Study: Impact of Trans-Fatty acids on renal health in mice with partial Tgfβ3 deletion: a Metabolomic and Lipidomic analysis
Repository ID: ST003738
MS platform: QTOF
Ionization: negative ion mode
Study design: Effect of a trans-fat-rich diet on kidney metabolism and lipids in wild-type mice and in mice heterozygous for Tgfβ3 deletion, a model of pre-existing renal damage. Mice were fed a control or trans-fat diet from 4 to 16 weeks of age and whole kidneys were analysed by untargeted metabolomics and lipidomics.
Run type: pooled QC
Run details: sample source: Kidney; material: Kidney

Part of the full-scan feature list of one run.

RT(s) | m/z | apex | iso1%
1116 | 1044.118 | 9.6e2 | -
1116 | 1026.128 | 9.5e2 | -
1117 | 607.039 | 1.1e3 | -
1118 | 446.906 | 9.8e2 | -
1118 | 1098.190 | 9.5e2 | -
1119 | 1113.170 | 9.4e2 | -
1121 | 684.592 | 2.0e3 | -
1121 | 924.673 | 1.8e3 | -
1121 | 789.622 | 1.7e3 | -
1121 | 810.683 | 1.1e3 | -
1121 | 695.629 | 1.1e3 | -
1121 | 582.879 | 1.0e3 | -
1121 | 647.617 | 1.0e3 | -
1121 | 814.558 | 9.5e2 | -
1122 | 710.614 | 2.3e3 | -
1122 | 760.606 | 2.2e3 | 55
1122 | 771.483 | 1.2e3 | 56
1123 | 713.593 | 1.0e3 | -
1123 | 874.673 | 9.4e2 | -
1123 | 164.895 | 9.2e2 | -
1123 | 295.991 | 9.1e2 | -
1124 | 848.653 | 1.1e3 | -
1124 | 142.897 | 9.6e2 | -
1124 | 131.951 | 9.3e2 | -
1124 | 793.419 | 8.9e2 | -
1125 | 861.666 | 9.3e2 | -
1126 | 802.444 | 2.2e3 | -
1126 | 794.415 | 1.3e3 | 57
1126 | 129.867 | 9.0e2 | -
1127 | 792.416 | 1.7e3 | -
1127 | 757.518 | 1.4e3 | -
1128 | 837.551 | 1.2e3 | -
1128 | 812.474 | 1.2e3 | -
1128 | 987.631 | 9.9e2 | -
1129 | 993.649 | 3.6e3 | 62
1129 | 797.653 | 1.6e3 | -
1129 | 803.447 | 1.1e3 | 80
1129 | 988.624 | 1.0e3 | 71
1129 | 861.681 | 9.3e2 | -
1130 | 1052.691 | 1.2e3 | -
1132 | 1003.602 | 1.5e3 | -
1132 | 958.623 | 1.1e3 | 57
1132 | 669.623 | 8.9e2 | -
1133 | 861.643 | 1.0e3 | -
1134 | 1125.170 | 2.0e3 | -
1134 | 606.039 | 1.9e3 | -
1135 | 1061.636 | 1.6e3 | 74
1135 | 1002.599 | 1.6e3 | -
1137 | 1027.127 | 1.0e3 | -
1138 | 829.095 | 9.3e2 | -
1139 | 596.007 | 1.2e3 | -
1139 | 533.021 | 1.2e3 | -
1140 | 646.614 | 3.5e3 | 43
1141 | 760.607 | 3.4e3 | 55
1141 | 1126.168 | 2.1e3 | -
1141 | 859.525 | 1.2e3 | 65
1141 | 756.590 | 9.7e2 | -
1141 | 995.656 | 9.6e2 | -
1143 | 771.483 | 1.5e3 | 57
1143 | 762.588 | 1.2e3 | -
1145 | 981.649 | 9.9e2 | -
1146 | 913.662 | 2.5e3 | -
1146 | 310.962 | 9.9e2 | -
1146 | 711.619 | 9.8e2 | -
1147 | 877.700 | 3.4e3 | 54
1147 | 145.897 | 9.0e2 | -
1148 | 110.977 | 1.4e3 | -
1148 | 670.590 | 1.0e3 | -
1148 | 1103.142 | 1.0e3 | -
1149 | 765.623 | 1.1e3 | -
1149 | 176.909 | 9.2e2 | -
1150 | 779.544 | 2.2e3 | 43
1150 | 769.507 | 1.8e3 | 43
1150 | 681.058 | 1.0e3 | -
1150 | 837.562 | 9.7e2 | -
1150 | 697.611 | 9.7e2 | -
1151 | 744.047 | 9.7e2 | -
1151 | 790.957 | 9.0e2 | -
1152 | 847.679 | 2.6e3 | -
1152 | 738.661 | 1.0e3 | -
1152 | 956.968 | 9.8e2 | -
1152 | 460.001 | 9.8e2 | -
1153 | 61.989 | 1.0e3 | -
1154 | 1115.144 | 1.5e3 | -
1155 | 1127.167 | 1.4e3 | -
1155 | 914.666 | 1.3e3 | -
1155 | 860.637 | 1.3e3 | 64
1157 | 355.029 | 2.1e3 | -
1157 | 1124.169 | 2.0e3 | -
1157 | 293.987 | 1.6e3 | -
1157 | 1101.146 | 1.2e3 | -
1157 | 920.650 | 1.1e3 | -
1158 | 1118.137 | 1.0e3 | -
1160 | 160.976 | 1.0e3 | -
1160 | 295.993 | 9.4e2 | -
1160 | 268.983 | 9.3e2 | -
1161 | 1116.140 | 1.7e3 | -
1161 | 1097.197 | 9.4e2 | -
1162 | 521.991 | 1.3e3 | -
1162 | 164.895 | 1.0e3 | -
